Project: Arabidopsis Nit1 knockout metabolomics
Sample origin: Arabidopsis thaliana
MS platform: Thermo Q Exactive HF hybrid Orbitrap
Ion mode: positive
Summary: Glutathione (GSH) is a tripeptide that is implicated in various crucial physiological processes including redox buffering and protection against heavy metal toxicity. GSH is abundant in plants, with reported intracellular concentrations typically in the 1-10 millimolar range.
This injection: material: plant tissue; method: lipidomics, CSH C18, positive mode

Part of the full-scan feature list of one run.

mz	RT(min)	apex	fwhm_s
185.8821	5.32	7.2e5	2
745.5934	5.32	6.2e5	9
866.5886	5.32	5.6e5	4
185.8873	5.32	4.7e5	3
743.6206	5.32	4.6e5	2
852.6105	5.32	4.5e5	2
216.0948	5.33	1.0e6	57
160.0229	5.33	5.4e5	8
786.6008	5.34	3.9e6	3
812.5803	5.34	1.1e6	3
786.5052	5.34	8.1e5	2
820.5837	5.34	7.6e5	4
200.0739	5.34	6.6e5	15
214.0741	5.34	5.8e5	7
605.5149	5.34	5.4e5	3
769.4885	5.34	5.3e5	8
605.5503	5.34	5.3e5	2
436.3425	5.34	5.1e5	6
324.2172	5.35	1.9e6	10
551.4257	5.35	4.3e5	6
214.1019	5.36	1.3e6	7
406.7940	5.36	1.0e6	4
445.3680	5.36	8.9e5	4
188.0550	5.37	5.2e5	11
484.4519	5.38	4.7e6	3
301.1411	5.38	2.2e6	7
551.5043	5.38	9.0e5	3
214.0803	5.39	1.3e6	6
413.2666	5.39	4.9e5	7
611.5557	5.39	2.6e6	4
815.5653	5.39	1.4e6	5
567.4205	5.39	1.0e6	3
669.5595	5.39	6.4e5	3
664.6036	5.40	6.3e5	3
660.5586	5.41	1.7e6	3
214.1018	5.41	1.1e6	3
659.5366	5.41	7.5e5	3
653.4549	5.41	7.0e5	2
615.4989	5.42	2.2e6	3
810.6089	5.42	1.6e6	4
629.5664	5.42	1.5e6	3
597.4877	5.42	6.5e5	3
158.1284	5.42	6.5e5	3
335.2586	5.42	5.4e5	3
788.6257	5.42	3.0e6	3
773.5316	5.42	1.7e6	3
522.5977	5.42	1.5e6	3
626.5719	5.42	6.4e5	2
538.5200	5.42	6.3e5	3
184.0735	5.43	8.9e5	3
506.4206	5.43	6.5e5	3
171.1493	5.43	5.0e5	58
190.1485	5.44	3.9e6	3
190.3936	5.44	2.9e6	3
577.5199	5.44	1.9e6	4
190.3992	5.44	1.8e6	3
814.6421	5.44	1.1e6	7
610.5409	5.44	4.7e5	3
311.2583	5.45	4.8e6	3
593.5145	5.45	4.0e6	3
337.2740	5.45	3.8e6	4
489.3943	5.45	1.6e6	3
193.1449	5.45	1.1e6	3
755.5683	5.45	9.2e5	3
193.1504	5.45	7.5e5	4
193.3958	5.45	6.7e5	2
801.6277	5.45	6.7e5	4
492.4418	5.45	5.0e5	2
772.0769	5.45	4.7e5	3
214.1009	5.46	1.1e6	6
131.1625	5.46	1.5e6	30
263.2371	5.47	5.2e5	3
756.5545	5.48	1.4e6	3
793.5232	5.48	8.8e5	4
512.4832	5.48	1.2e6	4
1194.8194	5.49	4.0e6	3
854.5910	5.49	5.2e5	4
808.5837	5.50	3.1e6	3
578.5125	5.51	4.7e5	3
814.6038	5.51	4.5e5	3
556.5307	5.52	2.7e6	4
769.6926	5.52	5.4e5	4
214.1056	5.52	4.4e5	6
594.5100	5.53	1.9e6	3
929.5045	5.53	1.6e6	3
619.5302	5.53	9.3e5	3
834.2207	5.53	7.6e5	3
478.3898	5.53	7.0e5	7
906.5165	5.53	5.6e5	2
692.5231	5.53	5.3e5	4
601.5191	5.53	4.8e5	3
226.8766	5.53	4.3e5	3
325.2209	5.53	4.3e5	4
206.0895	5.54	1.0e6	60
840.6559	5.54	5.6e5	5
552.4330	5.54	1.8e6	5
188.0550	5.54	5.1e5	8
905.5801	5.56	4.3e6	3
740.5473	5.56	3.9e6	3
494.5665	5.56	1.2e6	4
876.5717	5.57	6.6e5	5
809.0848	5.58	1.3e6	4
780.5573	5.58	5.7e5	2
787.7152	5.59	6.8e5	3
786.2065	5.59	4.2e5	3
196.6527	5.59	3.5e6	3
196.8975	5.59	2.6e6	3
797.5918	5.59	1.8e6	4
787.5364	5.59	1.3e6	4
760.3186	5.59	5.0e5	3
814.2737	5.59	4.4e5	3
816.5756	5.60	4.8e6	4
196.9034	5.60	1.6e6	3
184.0736	5.60	9.4e5	4
799.0960	5.60	5.5e5	3
1190.8907	5.60	4.6e5	3
341.3054	5.60	4.5e5	6
131.1625	5.61	1.4e6	8
824.5567	5.61	5.7e5	4
902.6486	5.62	1.7e6	3
937.8070	5.62	1.1e6	6
163.1330	5.63	1.8e6	92
740.5204	5.63	1.4e6	4
834.2211	5.63	1.3e6	4
835.2222	5.63	1.2e6	4
838.5584	5.63	5.7e5	8
959.7898	5.63	5.5e5	2
638.6089	5.64	6.8e5	4
1000.2894	5.64	4.5e5	3
214.0742	5.65	6.5e5	34
610.1850	5.65	5.2e5	3
834.5998	5.66	1.9e6	4
619.5301	5.66	1.0e6	3
209.0811	5.66	7.6e5	2
819.5394	5.66	6.1e5	3
999.2916	5.66	4.8e5	3
191.0706	5.66	4.6e5	3
998.2900	5.66	4.6e5	3
889.5119	5.66	4.4e5	2
800.6564	5.66	4.4e6	3
611.5559	5.66	2.0e6	3
805.6118	5.66	1.3e6	3
669.5592	5.66	9.0e5	4
413.2667	5.66	8.7e5	7
582.5098	5.66	8.2e5	4
664.6032	5.66	7.8e5	4
414.3735	5.66	6.8e5	3
587.4650	5.66	5.2e5	3
436.3426	5.66	4.8e5	14
552.4327	5.66	4.5e5	4
629.5666	5.67	1.3e6	4
302.1448	5.67	6.3e5	7
279.1527	5.67	5.6e5	6
214.1020	5.68	1.3e6	13
656.5835	5.68	4.3e5	4
900.6704	5.69	7.7e5	4
929.6177	5.69	7.7e5	3
131.1630	5.70	1.1e6	3
913.5101	5.71	1.4e6	3
829.5813	5.72	3.2e6	4
824.6255	5.72	1.5e6	4
890.5195	5.72	8.8e5	3
905.5799	5.72	7.6e5	4
550.4475	5.72	7.3e5	4
233.1124	5.72	6.1e5	10
774.2544	5.72	5.4e5	3
151.0755	5.73	1.0e6	2
869.5591	5.73	4.7e5	4
789.6165	5.74	4.1e6	4
812.6924	5.75	1.2e6	4
814.6290	5.75	2.1e6	6
547.3461	5.75	1.3e6	3
788.5185	5.75	9.7e5	6
811.6729	5.75	8.1e5	4
838.6327	5.75	4.4e5	6
532.4402	5.76	3.9e6	5
828.6567	5.76	2.6e6	3
850.6391	5.76	2.5e6	6
236.1679	5.76	2.1e6	16
767.6314	5.76	1.5e6	3
758.5701	5.76	1.3e6	4
760.5853	5.76	1.2e6	3
887.5674	5.76	8.8e5	4
186.1352	5.76	7.5e5	3
955.6336	5.76	5.4e5	3
901.5497	5.76	5.4e5	3
186.1405	5.76	5.3e5	3
666.6049	5.76	4.8e5	3
924.6578	5.76	4.7e5	8
603.5364	5.76	4.5e5	3
796.5840	5.76	4.3e5	4
791.5657	5.77	1.1e6	4
214.1018	5.77	1.1e6	6
515.4134	5.77	9.4e5	6
919.5585	5.77	9.3e5	4
537.5359	5.77	5.2e5	4
131.1630	5.78	1.3e6	3
129.1024	5.78	4.3e5	23
770.5706	5.80	2.7e6	4
993.6498	5.80	2.3e6	3
